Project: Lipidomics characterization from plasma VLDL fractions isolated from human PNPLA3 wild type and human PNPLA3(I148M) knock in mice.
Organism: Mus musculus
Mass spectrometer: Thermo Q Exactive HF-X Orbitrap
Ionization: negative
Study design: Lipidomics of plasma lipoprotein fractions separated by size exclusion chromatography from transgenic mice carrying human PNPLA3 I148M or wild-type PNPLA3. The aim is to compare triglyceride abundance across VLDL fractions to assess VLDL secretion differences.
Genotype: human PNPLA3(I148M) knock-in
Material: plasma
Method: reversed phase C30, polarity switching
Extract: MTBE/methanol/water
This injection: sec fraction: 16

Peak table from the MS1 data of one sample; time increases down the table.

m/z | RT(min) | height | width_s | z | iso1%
300.0814 | 14.00 | 7.3e4 | 19 | - | -
616.8699 | 14.00 | 7.3e4 | 12 | - | -
689.5850 | 14.00 | 6.0e4 | 10 | - | -
638.8123 | 14.02 | 6.7e4 | 6 | - | -
878.5925 | 14.03 | 2.0e5 | 11 | - | -
317.0966 | 14.03 | 7.2e4 | 10 | - | -
814.6012 | 14.04 | 6.8e4 | 21 | - | -
642.8068 | 14.04 | 6.7e4 | 19 | - | -
840.9443 | 14.04 | 4.3e4 | 10 | - | -
453.4316 | 14.07 | 9.0e4 | 22 | - | -
550.8804 | 14.07 | 7.7e4 | 12 | - | -
778.5614 | 14.07 | 7.4e4 | 8 | - | -
212.9649 | 14.07 | 5.9e4 | 7 | - | -
484.9544 | 14.09 | 7.3e4 | 19 | - | -
353.9546 | 14.09 | 7.2e4 | 15 | - | -
301.1148 | 14.09 | 5.7e4 | 10 | - | -
292.0902 | 14.10 | 5.7e4 | 15 | - | -
249.1200 | 14.12 | 8.7e4 | 25 | - | -
709.6473 | 14.12 | 8.2e4 | 40 | - | -
756.9457 | 14.12 | 7.8e4 | 52 | - | -
552.9421 | 14.12 | 7.4e4 | 12 | - | -
278.1109 | 14.12 | 7.4e4 | 15 | - | -
640.8102 | 14.12 | 7.3e4 | 24 | - | -
481.4630 | 14.13 | 7.0e4 | 6 | - | -
259.9358 | 14.13 | 6.7e4 | 14 | - | -
414.1246 | 14.15 | 7.4e4 | 8 | - | -
253.1447 | 14.16 | 8.9e4 | 56 | - | -
230.0412 | 14.16 | 8.2e4 | 43 | - | -
301.5245 | 14.16 | 5.3e4 | 8 | - | -
688.9576 | 14.18 | 9.3e4 | 61 | - | -
770.9608 | 14.18 | 7.2e4 | 24 | - | -
634.8822 | 14.19 | 5.0e4 | 8 | - | -
658.8191 | 14.21 | 6.8e4 | 4 | - | -
207.9309 | 14.22 | 1.4e5 | 52 | - | -
337.9062 | 14.22 | 1.1e5 | 31 | - | -
652.8285 | 14.22 | 1.1e5 | 31 | - | -
443.1511 | 14.22 | 9.6e4 | 41 | - | -
582.9086 | 14.22 | 7.6e4 | 24 | - | -
372.1272 | 14.22 | 5.9e4 | 6 | - | -
550.9452 | 14.22 | 5.6e4 | 11 | - | -
233.9308 | 14.24 | 2.1e5 | 29 | - | -
352.8540 | 14.24 | 1.3e5 | 7 | - | -
701.5844 | 14.24 | 7.5e4 | 14 | - | -
346.9975 | 14.24 | 7.2e4 | 10 | - | -
209.9265 | 14.24 | 5.6e4 | 8 | - | -
299.9190 | 14.25 | 9.2e4 | 31 | - | -
248.8268 | 14.25 | 8.9e4 | 6 | - | -
457.1673 | 14.25 | 5.5e4 | 9 | - | -
484.9548 | 14.27 | 6.9e4 | 31 | - | -
814.6009 | 14.27 | 6.2e4 | 7 | - | -
249.1163 | 14.28 | 1.1e5 | 14 | - | -
325.1846 | 14.28 | 6.8e4 | 13 | - | -
231.0484 | 14.28 | 5.8e4 | 12 | - | -
262.9895 | 14.30 | 9.6e4 | 57 | - | -
731.6228 | 14.30 | 9.1e4 | 36 | - | -
202.9178 | 14.30 | 8.1e4 | 9 | - | -
219.0983 | 14.30 | 6.4e4 | 5 | - | -
735.5812 | 14.31 | 6.5e4 | 15 | - | -
224.8497 | 14.32 | 1.2e5 | 19 | - | -
642.8070 | 14.32 | 7.9e4 | 8 | - | -
790.5405 | 14.32 | 7.8e4 | 4 | - | -
550.9445 | 14.32 | 6.7e4 | 6 | - | -
248.8288 | 14.34 | 1.0e5 | 22 | - | -
334.0262 | 14.34 | 5.7e4 | 6 | - | -
719.5863 | 14.35 | 8.4e4 | 12 | - | -
248.7297 | 14.35 | 6.9e4 | 7 | - | -
249.0233 | 14.37 | 2.0e5 | 12 | - | -
350.8674 | 14.37 | 1.3e5 | 17 | - | -
362.8759 | 14.37 | 8.3e4 | 69 | - | -
362.9414 | 14.37 | 7.7e4 | 36 | - | -
358.8993 | 14.38 | 1.0e5 | 37 | - | -
481.4632 | 14.38 | 8.4e4 | 8 | - | -
301.5264 | 14.38 | 6.0e4 | 13 | - | -
560.8762 | 14.40 | 1.6e5 | 19 | - | -
348.8593 | 14.40 | 1.0e5 | 11 | - | -
278.1109 | 14.40 | 7.4e4 | 7 | - | -
610.8423 | 14.40 | 7.0e4 | 23 | - | -
329.1586 | 14.41 | 7.6e4 | 26 | - | -
285.9092 | 14.41 | 7.6e4 | 27 | - | -
259.9359 | 14.41 | 7.1e4 | 9 | - | -
357.1527 | 14.43 | 7.0e4 | 48 | - | -
232.9321 | 14.43 | 6.5e4 | 9 | - | -
216.1177 | 14.44 | 6.9e4 | 11 | - | -
231.1102 | 14.44 | 5.8e4 | 5 | - | -
652.8290 | 14.46 | 7.8e4 | 13 | - | -
581.5269 | 14.46 | 7.4e4 | 6 | - | -
582.9087 | 14.47 | 9.8e4 | 29 | - | -
534.9311 | 14.49 | 7.3e4 | 11 | - | -
355.0870 | 14.50 | 9.2e4 | 14 | - | -
590.8977 | 14.50 | 7.0e4 | 9 | - | -
690.9545 | 14.50 | 7.0e4 | 11 | - | -
616.8704 | 14.52 | 7.7e4 | 31 | - | -
411.3850 | 14.52 | 7.1e4 | 27 | - | -
1044.8573 | 14.53 | 1.3e5 | 9 | 1 | 96
770.9618 | 14.53 | 8.6e4 | 11 | - | -
586.8378 | 14.53 | 4.6e4 | 5 | - | -
568.8927 | 14.54 | 9.3e4 | 61 | - | -
455.1516 | 14.54 | 6.6e4 | 14 | - | -
514.8935 | 14.56 | 1.3e5 | 103 | - | -
472.9361 | 14.56 | 6.8e4 | 19 | - | -
1075.8855 | 14.56 | 6.8e4 | 7 | - | -
346.9975 | 14.56 | 6.6e4 | 6 | - | -
414.1245 | 14.56 | 6.6e4 | 12 | - | -
369.1030 | 14.57 | 7.6e4 | 62 | - | -
514.9217 | 14.57 | 6.3e4 | 8 | - | -
640.6259 | 14.57 | 5.4e4 | 4 | - | -
248.9371 | 14.59 | 1.3e5 | 6 | - | -
552.9429 | 14.59 | 8.8e4 | 14 | - | -
582.8821 | 14.59 | 7.3e4 | 9 | - | -
762.6020 | 14.59 | 7.2e4 | 13 | - | -
344.0907 | 14.59 | 6.4e4 | 9 | - | -
701.5853 | 14.59 | 5.8e4 | 13 | - | -
209.1541 | 14.60 | 7.0e4 | 9 | - | -
292.0901 | 14.60 | 6.4e4 | 7 | - | -
467.9482 | 14.60 | 5.3e4 | 18 | - | -
427.1565 | 14.62 | 5.6e4 | 6 | - | -
832.5989 | 14.63 | 9.6e4 | 15 | - | -
325.9558 | 14.63 | 6.0e4 | 5 | - | -
288.9363 | 14.63 | 5.1e4 | 9 | - | -
249.1175 | 14.65 | 1.0e5 | 24 | - | -
534.9312 | 14.65 | 7.2e4 | 6 | - | -
386.1302 | 14.65 | 5.1e4 | 6 | - | -
898.5789 | 14.66 | 6.0e4 | 7 | - | -
237.0756 | 14.68 | 8.6e4 | 24 | - | -
290.1194 | 14.68 | 7.7e4 | 17 | - | -
231.0491 | 14.68 | 7.0e4 | 9 | - | -
278.1109 | 14.68 | 7.0e4 | 11 | - | -
793.6301 | 14.68 | 6.9e4 | 11 | - | -
590.8970 | 14.68 | 5.5e4 | 6 | - | -
371.9011 | 14.68 | 5.1e4 | 7 | - | -
766.5395 | 14.69 | 1.4e5 | 6 | 1 | 60
610.8425 | 14.69 | 8.5e4 | 29 | - | -
227.0280 | 14.69 | 5.7e4 | 8 | - | -
640.8098 | 14.71 | 8.0e4 | 16 | - | -
652.8280 | 14.71 | 7.8e4 | 5 | - | -
507.2076 | 14.71 | 7.7e4 | 23 | - | -
758.9430 | 14.71 | 5.1e4 | 9 | - | -
248.8297 | 14.72 | 1.2e5 | 30 | - | -
248.9326 | 14.74 | 1.3e5 | 11 | - | -
770.9610 | 14.74 | 6.0e4 | 11 | - | -
838.9484 | 14.75 | 1.2e5 | 37 | - | -
248.7296 | 14.75 | 1.1e5 | 12 | - | -
550.8808 | 14.75 | 8.5e4 | 31 | - | -
239.9027 | 14.76 | 6.5e4 | 7 | - | -
602.8531 | 14.76 | 6.4e4 | 11 | - | -
550.9448 | 14.78 | 1.1e5 | 6 | - | -
331.1127 | 14.78 | 6.9e4 | 10 | - | -
346.9972 | 14.78 | 5.9e4 | 6 | - | -
756.9453 | 14.79 | 8.9e4 | 40 | - | -
536.8638 | 14.79 | 8.6e4 | 56 | - | -
481.4632 | 14.81 | 9.2e4 | 39 | - | -
556.8720 | 14.81 | 6.4e4 | 8 | - | -
219.0983 | 14.82 | 6.4e4 | 19 | - | -
249.0096 | 14.84 | 2.0e5 | 14 | - | -
554.8738 | 14.84 | 1.0e5 | 87 | - | -
731.6231 | 14.84 | 8.4e4 | 9 | - | -
735.5819 | 14.84 | 6.2e4 | 13 | - | -
209.1540 | 14.84 | 5.3e4 | 12 | - | -
285.9675 | 14.85 | 5.6e4 | 5 | - | -
399.9597 | 14.87 | 6.3e4 | 8 | - | -
701.5852 | 14.88 | 8.8e4 | 10 | - | -
300.0817 | 14.88 | 6.9e4 | 32 | - | -
500.9063 | 14.88 | 6.8e4 | 25 | - | -
228.9053 | 14.90 | 1.0e5 | 50 | - | -
414.1246 | 14.90 | 6.5e4 | 18 | - | -
224.8536 | 14.91 | 1.2e5 | 18 | - | -
484.9548 | 14.91 | 7.9e4 | 15 | - | -
742.5405 | 14.93 | 1.3e5 | 11 | 1 | 67
840.9461 | 14.93 | 9.3e4 | 26 | - | -
202.9179 | 14.93 | 9.1e4 | 56 | - | -
507.2075 | 14.93 | 7.0e4 | 11 | - | -
642.8069 | 14.94 | 7.4e4 | 32 | - | -
495.4787 | 14.94 | 6.1e4 | 11 | - | -
208.0725 | 14.96 | 8.3e4 | 53 | - | -
719.5874 | 14.96 | 6.8e4 | 7 | - | -
218.0780 | 14.96 | 6.2e4 | 8 | - | -
231.1102 | 14.97 | 7.3e4 | 37 | - | -
311.1691 | 14.99 | 9.2e4 | 10 | - | -
219.0983 | 14.99 | 7.2e4 | 16 | - | -
472.9357 | 14.99 | 6.3e4 | 15 | - | -
411.3849 | 15.00 | 5.1e4 | 5 | - | -
425.4003 | 15.01 | 1.0e5 | 32 | - | -
230.0411 | 15.01 | 7.5e4 | 21 | - | -
288.9365 | 15.01 | 7.1e4 | 35 | - | -
230.0977 | 15.01 | 5.3e4 | 7 | - | -
770.9601 | 15.03 | 8.1e4 | 10 | - | -
709.6477 | 15.03 | 7.7e4 | 16 | - | -
372.1269 | 15.03 | 6.5e4 | 9 | - | -
299.9192 | 15.04 | 1.3e5 | 28 | - | -
285.9092 | 15.04 | 1.2e5 | 13 | - | -
371.9015 | 15.04 | 1.0e5 | 24 | - | -
455.1516 | 15.04 | 6.4e4 | 7 | - | -
325.1843 | 15.06 | 8.2e4 | 14 | - | -
560.8761 | 15.07 | 1.7e5 | 14 | - | -
224.8501 | 15.07 | 1.4e5 | 4 | - | -
658.8197 | 15.07 | 7.1e4 | 9 | - | -
344.0909 | 15.07 | 6.8e4 | 18 | - | -
257.9394 | 15.09 | 1.9e5 | 297 | - | -
362.9415 | 15.09 | 8.5e4 | 16 | - | -
756.9456 | 15.09 | 7.4e4 | 9 | - | -
731.6233 | 15.09 | 7.2e4 | 11 | - | -
552.9427 | 15.09 | 7.0e4 | 21 | - | -
582.8821 | 15.09 | 6.5e4 | 11 | - | -
652.8287 | 15.10 | 7.8e4 | 19 | - | -
688.9578 | 15.10 | 7.4e4 | 17 | - | -
482.9575 | 15.12 | 1.1e5 | 32 | - | -
267.0679 | 15.12 | 9.7e4 | 50 | - | -
312.9111 | 15.12 | 9.5e4 | 18 | - | -
362.8760 | 15.12 | 9.4e4 | 95 | - | -
232.9319 | 15.12 | 9.1e4 | 6 | - | -
225.8969 | 15.12 | 9.0e4 | 9 | - | -
358.8993 | 15.12 | 8.3e4 | 16 | - | -
616.8706 | 15.13 | 6.2e4 | 13 | - | -
224.8530 | 15.15 | 1.3e5 | 4 | - | -
701.5850 | 15.15 | 5.9e4 | 9 | - | -
624.8595 | 15.16 | 9.1e4 | 65 | - | -
346.9974 | 15.16 | 7.7e4 | 10 | - | -
231.0481 | 15.16 | 6.1e4 | 11 | - | -
337.9064 | 15.18 | 8.6e4 | 26 | - | -
280.0898 | 15.18 | 7.6e4 | 33 | - | -
209.1541 | 15.19 | 5.7e4 | 13 | - | -
278.1110 | 15.21 | 7.6e4 | 27 | - | -
411.3850 | 15.21 | 4.4e4 | 9 | - | -
224.8492 | 15.22 | 1.3e5 | 21 | - | -
250.1590 | 15.24 | 1.0e5 | 58 | - | -
756.9455 | 15.24 | 7.4e4 | 18 | - | -
507.2079 | 15.24 | 7.1e4 | 17 | - | -
357.1530 | 15.24 | 5.2e4 | 6 | - | -
550.8802 | 15.25 | 6.8e4 | 16 | - | -
413.0905 | 15.25 | 6.0e4 | 11 | - | -
922.9473 | 15.25 | 5.4e4 | 6 | - | -
248.7295 | 15.27 | 1.0e5 | 20 | - | -
1029.8727 | 15.27 | 6.4e4 | 20 | - | -
247.9834 | 15.27 | 6.0e4 | 20 | - | -
231.0481 | 15.27 | 4.7e4 | 5 | - | -
249.1161 | 15.28 | 9.5e4 | 20 | - | -
301.5264 | 15.29 | 6.3e4 | 36 | - | -
237.0756 | 15.31 | 1.0e5 | 43 | - | -
455.1517 | 15.31 | 7.3e4 | 16 | - | -
227.0280 | 15.31 | 6.6e4 | 7 | - | -
550.9445 | 15.32 | 8.8e4 | 5 | - | -
735.5822 | 15.32 | 8.3e4 | 29 | - | -
652.8286 | 15.34 | 9.5e4 | 8 | - | -
337.9063 | 15.34 | 6.4e4 | 9 | - | -
203.0601 | 15.34 | 6.3e4 | 8 | - | -
495.4794 | 15.36 | 9.4e4 | 6 | - | -
280.0899 | 15.36 | 7.3e4 | 10 | - | -
249.0095 | 15.37 | 1.8e5 | 8 | - | -
762.6023 | 15.37 | 6.9e4 | 5 | - | -
250.9806 | 15.38 | 1.7e5 | 24 | - | -
224.8530 | 15.38 | 1.3e5 | 9 | - | -
248.8309 | 15.38 | 1.1e5 | 23 | - | -
262.9896 | 15.38 | 8.3e4 | 53 | - | -
208.0493 | 15.38 | 5.3e4 | 8 | - | -
610.8423 | 15.40 | 9.2e4 | 23 | - | -
414.1245 | 15.40 | 8.3e4 | 10 | - | -
640.8095 | 15.40 | 7.2e4 | 19 | - | -
218.0781 | 15.41 | 5.8e4 | 6 | - | -
290.1194 | 15.43 | 8.9e4 | 12 | - | -
285.9095 | 15.44 | 6.8e4 | 18 | - | -
393.9434 | 15.44 | 5.8e4 | 6 | - | -
311.1691 | 15.47 | 9.3e4 | 36 | - | -
300.0816 | 15.47 | 6.3e4 | 4 | - | -
550.8805 | 15.50 | 7.4e4 | 5 | - | -
466.9447 | 15.50 | 7.3e4 | 6 | - | -
231.0488 | 15.50 | 4.6e4 | 8 | - | -
228.9054 | 15.52 | 1.1e5 | 5 | - | -
355.0868 | 15.52 | 8.6e4 | 43 | - | -
369.1031 | 15.52 | 8.5e4 | 41 | - | -
258.9165 | 15.53 | 8.6e4 | 7 | - | -
550.9449 | 15.53 | 8.5e4 | 22 | - | -
239.9027 | 15.53 | 7.2e4 | 11 | - | -
337.9064 | 15.55 | 6.2e4 | 14 | - | -
352.8541 | 15.56 | 1.0e5 | 21 | - | -
840.9457 | 15.56 | 8.1e4 | 15 | - | -
701.5851 | 15.56 | 8.0e4 | 9 | - | -
325.1844 | 15.56 | 7.5e4 | 18 | - | -
735.5824 | 15.56 | 7.3e4 | 5 | - | -
495.4789 | 15.56 | 6.1e4 | 12 | - | -
300.0816 | 15.58 | 8.9e4 | 10 | - | -
232.9319 | 15.59 | 1.0e5 | 19 | - | -
249.1151 | 15.59 | 8.0e4 | 6 | - | -
356.9012 | 15.61 | 2.3e5 | 23 | - | -
247.7960 | 15.62 | 9.8e4 | 72 | - | -
624.8600 | 15.62 | 9.2e4 | 12 | - | -
225.8970 | 15.62 | 6.5e4 | 9 | - | -
482.9575 | 15.64 | 8.7e4 | 32 | - | -
288.9364 | 15.64 | 8.4e4 | 11 | - | -
362.9415 | 15.64 | 7.0e4 | 18 | - | -
455.1512 | 15.64 | 5.5e4 | 8 | - | -
552.9426 | 15.65 | 8.5e4 | 16 | - | -
231.0484 | 15.65 | 7.5e4 | 8 | - | -
814.6014 | 15.67 | 8.0e4 | 38 | - | -
230.0413 | 15.67 | 7.2e4 | 27 | - | -
228.9052 | 15.67 | 6.1e4 | 5 | - | -
536.8636 | 15.68 | 6.6e4 | 6 | - | -
290.1195 | 15.70 | 9.3e4 | 9 | - | -
325.1844 | 15.70 | 8.9e4 | 13 | - | -
249.0100 | 15.71 | 1.8e5 | 14 | - | -
301.1153 | 15.71 | 9.3e4 | 23 | - | -
560.8763 | 15.73 | 1.5e5 | 6 | - | -
238.0078 | 15.73 | 1.2e5 | 82 | - | -
358.8993 | 15.73 | 9.7e4 | 10 | - | -
306.9192 | 15.73 | 7.1e4 | 5 | - | -
582.9087 | 15.73 | 7.1e4 | 28 | - | -
250.1591 | 15.74 | 1.1e5 | 71 | - | -
241.0946 | 15.74 | 7.0e4 | 11 | - | -
301.5245 | 15.74 | 5.9e4 | 10 | - | -
425.4003 | 15.75 | 9.5e4 | 26 | - | -
285.9094 | 15.75 | 8.2e4 | 8 | - | -
209.1542 | 15.77 | 8.0e4 | 23 | - | -
616.8698 | 15.77 | 6.7e4 | 20 | - | -
443.1512 | 15.78 | 9.7e4 | 53 | - | -
287.0694 | 15.78 | 9.4e4 | 47 | - | -
248.8270 | 15.80 | 9.3e4 | 9 | - | -
582.8816 | 15.80 | 9.2e4 | 4 | - | -
511.4740 | 15.80 | 6.6e4 | 11 | - | -
636.8776 | 15.80 | 4.5e4 | 5 | - | -
224.8536 | 15.81 | 1.3e5 | 11 | - | -
231.1102 | 15.81 | 7.4e4 | 26 | - | -
540.8574 | 15.81 | 6.9e4 | 29 | - | -
507.2076 | 15.83 | 9.6e4 | 18 | - | -
484.9546 | 15.83 | 7.8e4 | 39 | - | -
753.5779 | 15.83 | 7.5e4 | 4 | - | -
455.1515 | 15.83 | 6.1e4 | 9 | - | -
249.0143 | 15.84 | 1.1e5 | 6 | - | -
610.8431 | 15.84 | 7.5e4 | 4 | - | -
288.9363 | 15.84 | 6.9e4 | 14 | - | -
300.0815 | 15.84 | 6.2e4 | 11 | - | -
685.5894 | 15.86 | 1.4e5 | 9 | - | -
249.2144 | 15.86 | 8.2e4 | 11 | - | -
500.9063 | 15.86 | 7.6e4 | 9 | - | -
690.9541 | 15.86 | 6.0e4 | 9 | - | -
225.8970 | 15.87 | 7.8e4 | 8 | - | -
652.8285 | 15.89 | 1.0e5 | 27 | - | -
832.6086 | 15.89 | 1.0e5 | 13 | - | -
743.5960 | 15.89 | 4.8e4 | 9 | - | -
756.9450 | 15.90 | 8.8e4 | 32 | - | -
640.8103 | 15.90 | 8.3e4 | 31 | - | -
467.9482 | 15.90 | 7.2e4 | 17 | - | -
499.4367 | 15.90 | 5.0e4 | 6 | - | -
482.9576 | 15.92 | 5.6e4 | 4 | - | -
456.8982 | 15.93 | 5.2e4 | 11 | - | -
243.0603 | 15.95 | 9.7e4 | 33 | - | -
770.9608 | 15.95 | 9.6e4 | 12 | - | -
793.6285 | 15.95 | 9.2e4 | 7 | - | -
216.1178 | 15.95 | 8.0e4 | 25 | - | -
509.4934 | 15.95 | 6.8e4 | 12 | - | -
552.9423 | 15.96 | 1.0e5 | 11 | - | -
735.5821 | 15.96 | 1.0e5 | 21 | - | -
317.0966 | 15.96 | 1.0e5 | 117 | - | -
719.5877 | 15.96 | 8.6e4 | 14 | - | -
386.1299 | 15.96 | 8.6e4 | 11 | - | -
219.0984 | 15.96 | 6.6e4 | 13 | - | -
568.8927 | 15.98 | 1.0e5 | 43 | - | -
413.0908 | 15.98 | 1.0e5 | 12 | - | -
208.0725 | 15.98 | 8.8e4 | 73 | - | -
280.0900 | 15.98 | 8.4e4 | 25 | - | -
1029.8737 | 15.98 | 7.2e4 | 15 | - | -
484.9550 | 15.98 | 6.7e4 | 8 | - | -
466.9453 | 15.98 | 5.3e4 | 7 | - | -
224.8537 | 16.00 | 1.4e5 | 35 | - | -
840.9462 | 16.00 | 7.6e4 | 14 | - | -
358.8994 | 16.00 | 7.4e4 | 8 | - | -
285.9091 | 16.02 | 8.5e4 | 22 | - | -
231.0483 | 16.03 | 8.0e4 | 8 | - | -
225.8969 | 16.03 | 7.9e4 | 9 | - | -
550.8805 | 16.03 | 7.2e4 | 24 | - | -
527.4671 | 16.03 | 6.1e4 | 10 | - | -
317.9655 | 16.03 | 5.2e4 | 4 | - | -
230.0412 | 16.05 | 8.7e4 | 27 | - | -
610.8430 | 16.05 | 7.5e4 | 9 | - | -
243.0605 | 16.06 | 7.7e4 | 29 | - | -
582.8815 | 16.08 | 7.1e4 | 6 | - | -
371.9017 | 16.09 | 9.8e4 | 34 | - | -
247.7959 | 16.09 | 8.5e4 | 11 | - | -
329.1585 | 16.09 | 7.3e4 | 18 | - | -
499.4364 | 16.09 | 5.6e4 | 6 | - | -
237.0756 | 16.11 | 9.1e4 | 26 | - | -
249.0094 | 16.12 | 1.4e5 | 10 | - | -
219.0984 | 16.12 | 9.0e4 | 53 | - | -
454.4353 | 16.12 | 7.5e4 | 6 | - | -
262.9895 | 16.12 | 7.0e4 | 11 | - | -
536.8639 | 16.14 | 8.4e4 | 33 | - | -
248.9279 | 16.14 | 6.4e4 | 6 | - | -
372.1271 | 16.15 | 6.9e4 | 23 | - | -
209.1541 | 16.17 | 5.8e4 | 19 | - | -
616.8711 | 16.17 | 4.8e4 | 6 | - | -
317.9656 | 16.18 | 7.9e4 | 5 | - | -
399.9601 | 16.18 | 7.1e4 | 32 | - | -
582.9086 | 16.18 | 6.7e4 | 6 | - | -
248.8274 | 16.20 | 1.0e5 | 36 | - | -
609.5587 | 16.20 | 1.0e5 | 11 | - | -
253.1447 | 16.20 | 1.0e5 | 28 | - | -
358.0868 | 16.20 | 8.5e4 | 49 | - | -
677.5454 | 16.21 | 9.1e4 | 7 | - | -
290.1194 | 16.21 | 8.8e4 | 26 | - | -
582.8819 | 16.21 | 8.3e4 | 53 | - | -
552.9431 | 16.21 | 5.7e4 | 7 | - | -
259.9359 | 16.22 | 9.3e4 | 12 | - | -
